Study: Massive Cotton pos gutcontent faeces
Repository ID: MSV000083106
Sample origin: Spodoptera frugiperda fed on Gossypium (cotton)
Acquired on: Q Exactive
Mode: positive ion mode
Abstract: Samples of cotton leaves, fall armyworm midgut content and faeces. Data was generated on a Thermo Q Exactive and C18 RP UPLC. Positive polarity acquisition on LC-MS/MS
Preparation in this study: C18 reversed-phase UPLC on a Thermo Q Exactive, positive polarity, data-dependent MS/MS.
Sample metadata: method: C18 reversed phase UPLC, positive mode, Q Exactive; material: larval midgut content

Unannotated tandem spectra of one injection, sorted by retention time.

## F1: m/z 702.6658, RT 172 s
63.9644 60
122.9248 999
143.8393 51
206.8860 698
290.8470 428
455.5140 57
458.7694 64

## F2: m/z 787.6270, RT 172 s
62.0750 45
122.9248 999
124.9227 125
206.8857 839
208.8839 109
255.0020 53
261.8406 47
274.8735 81
290.8474 444
292.8458 140
416.9592 53
443.7125 48
460.7637 54
624.0363 59
653.6553 50

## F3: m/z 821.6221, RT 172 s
60.0055 55
74.9565 64
106.8730 64
107.0490 75
122.9247 999
124.9229 141
165.9735 70
190.9117 123
206.8857 714
208.8836 136
273.0165 88
274.8717 110
290.8463 437
292.8452 92
326.8442 65
346.7970 65
350.8713 57
586.1997 67
621.8887 71

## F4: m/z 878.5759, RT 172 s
122.9248 765
206.8859 999
290.8473 926
374.8078 65
458.7696 195

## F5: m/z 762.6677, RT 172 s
111.9157 31
122.9248 999
190.9121 151
206.8859 742
274.8733 523
290.8472 486
336.8438 34
358.8345 66
418.7858 35
426.8224 48

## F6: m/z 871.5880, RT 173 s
90.0584 39
92.8898 43
122.9248 851
124.9230 110
135.0117 56
206.8858 999
208.8837 177
218.7516 45
222.9485 51
226.7675 47
273.0147 48
273.0849 44
274.8727 120
290.8474 583
292.8452 143
348.8093 45
458.7725 102
526.7568 47
528.7547 48
572.9630 51

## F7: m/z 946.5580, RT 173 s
65.9757 31
122.9248 999
124.9229 166
190.9121 69
206.8860 978
208.8839 260
274.8735 259
276.8714 85
290.8473 732
292.8454 392
358.8345 38
376.8077 39
442.7954 120
444.7937 80
458.7691 134
460.7675 135
528.7573 64
619.1929 32
693.1351 31

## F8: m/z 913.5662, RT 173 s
86.0095 42
122.9248 999
124.9229 132
206.8859 889
208.8839 180
214.8549 42
261.1069 48
274.8731 72
290.8474 612
292.8457 137
542.7305 71
577.3904 40
696.5837 46
703.5947 44
788.9762 45

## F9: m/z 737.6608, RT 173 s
52.9707 49
59.0343 50
59.9830 46
61.9623 45
98.0169 52
122.9249 999
124.9229 57
150.8413 52
166.9095 49
197.0229 59
206.8863 553
208.8840 156
274.8731 136
290.8477 395
292.8456 130
358.8351 72
372.3323 50
389.6553 55
442.7970 53
496.2607 65
591.9251 55
622.7226 48
638.9075 59

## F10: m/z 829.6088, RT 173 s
67.0497 40
122.9248 999
124.9229 92
128.8881 46
183.0874 49
206.8859 913
208.8838 139
232.7641 45
274.8731 65
290.8470 496
292.8452 66
442.7934 68
449.1617 46
458.7688 68
632.9475 49

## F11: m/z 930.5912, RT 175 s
94.0353 50
119.0130 52
122.9248 943
165.1549 57
190.9120 212
206.8862 999
214.7810 52
246.0524 53
274.8733 411
290.8477 720
358.8345 112
390.3973 55
426.8210 108
442.7959 215
458.7693 89
471.7000 50
475.1455 68
496.3636 54
541.1310 59
560.5586 53
656.2926 58
740.1126 63
752.5844 57

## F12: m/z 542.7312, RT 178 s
122.9248 999
206.8859 768
290.8472 294

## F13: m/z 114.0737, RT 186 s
70.0655 77
72.9378 999
73.0475 357
90.9483 301
91.0579 396

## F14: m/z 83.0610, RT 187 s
55.0550 83
62.0245 70
71.0298 251
72.0286 105
74.8879 53
83.0610 999

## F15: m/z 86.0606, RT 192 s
57.0340 46
69.0341 120
71.0736 51
86.0607 999

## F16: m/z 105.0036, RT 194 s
60.0813 258
61.0847 521
68.9828 559
86.9932 683
97.9609 186
105.0036 999

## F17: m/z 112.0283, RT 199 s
56.9655 121
66.0051 95
75.0104 873
81.0105 47
84.0156 999
89.0025 76
90.0155 61
93.0208 91

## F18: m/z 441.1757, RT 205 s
86.0971 48
104.1075 999
125.0003 32
184.0735 670
185.0770 35
258.1101 912
441.1768 110

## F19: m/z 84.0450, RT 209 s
56.0503 434
56.8941 43
74.0946 48
84.0451 999

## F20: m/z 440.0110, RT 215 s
131.9619 152
132.1305 67
133.9773 83
142.9781 99
143.9856 95
149.9724 126
155.9743 105
167.9827 108
174.9677 314
186.9803 999
192.9789 119
199.9640 208
199.9883 482
202.9511 114
203.9945 443
204.9911 122
205.0020 353
216.9773 65
218.9815 134
219.9894 114
229.9621 70
231.9896 344
242.9704 250
245.9568 127
261.9992 176
264.0057 127
272.0208 128
282.0167 146
285.9772 63
288.9622 113
293.9895 76
303.0025 549
303.9737 315
305.9903 500
316.0092 66
394.1245 64

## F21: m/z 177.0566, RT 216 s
61.0404 999
62.0374 175
62.0437 279
74.0243 134
75.0277 97
115.9797 170
117.0299 94
118.0269 36
118.0332 168
131.9745 174
133.9902 40
134.0562 40
135.0531 36
135.0596 75
149.9850 37
159.9692 59
160.0567 53

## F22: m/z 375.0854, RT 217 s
83.0222 946
112.0360 54
139.0115 444
143.0415 281
155.0416 57
161.0521 799
172.0680 192
173.0520 50
179.0626 201
184.0683 49
190.0786 51
199.0439 999
203.0739 104
215.0737 367
227.0741 83
228.0573 33
233.0844 166
245.0838 37
271.0637 57
315.0533 41

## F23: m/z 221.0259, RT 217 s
84.9603 54
117.9880 41
132.9907 33
133.9749 115
141.0252 74
143.9969 86
152.0412 181
160.9935 111
162.0076 81
175.0013 149
177.0365 999
193.0120 66
195.0470 88

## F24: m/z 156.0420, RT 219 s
55.9352 65
74.0971 62
79.0035 36
106.9668 46
110.0718 131
112.0528 59
128.0583 46
130.0633 122
132.9585 126
132.9824 66
150.9693 69
156.0423 999

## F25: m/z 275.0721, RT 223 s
59.9403 34
82.0147 32
100.0248 37
105.9349 31
118.0353 61
118.0864 47
126.0403 238
144.0507 999
154.0350 98
162.0613 337
170.0299 528
172.0454 303
188.0406 836
198.0248 68
216.0353 708
218.1541 32
234.0462 425

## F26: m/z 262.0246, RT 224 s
82.9773 42
82.9855 47
84.9602 278
126.0401 55
130.9671 64
131.9745 212
133.9744 73
143.9968 999
144.0505 87
146.9978 59
148.9771 158
162.0074 910
166.9876 288
174.9762 73
174.9926 230
175.0008 72
188.0401 57
190.9871 129
193.0033 878
196.8239 43
202.9873 356
203.0339 236
204.8102 45
206.0188 89
216.0357 72
218.0277 80
220.9982 97
221.9617 47
253.9095 46

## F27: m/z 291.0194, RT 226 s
85.0139 63
97.9919 169
100.9913 98
103.0245 120
110.9758 63
116.0021 124
128.9860 120
129.0399 202
134.0125 108
139.0240 82
142.0177 74
144.9807 81
146.9962 70
154.9654 127
155.0188 61
157.0347 328
160.0279 63
170.0125 71
172.9759 364
173.0294 211
175.0450 92
185.0292 85
188.0231 138
190.9864 465
201.0242 299
208.9969 289
211.0084 76
214.0023 843
219.0349 88
229.0195 481
232.0130 999
250.0233 318
254.9980 62
273.0087 229
273.0580 118
291.0202 138

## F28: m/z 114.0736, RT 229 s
69.0703 125
72.9378 697
73.0475 572
90.9481 180
91.0011 98
91.0579 999

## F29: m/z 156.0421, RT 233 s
55.9350 62
72.9379 99
74.0970 107
95.0865 50
106.9668 71
110.0716 194
112.0526 61
114.9674 63
124.9770 56
128.0196 91
130.0628 82
132.9584 162
133.0077 58
143.1066 63
150.9688 84
156.0422 999

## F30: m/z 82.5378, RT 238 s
50.2428 55
52.4483 56
55.0549 73
55.7112 70
62.0245 220
71.0298 999
71.5301 84
74.8480 60
75.8404 62
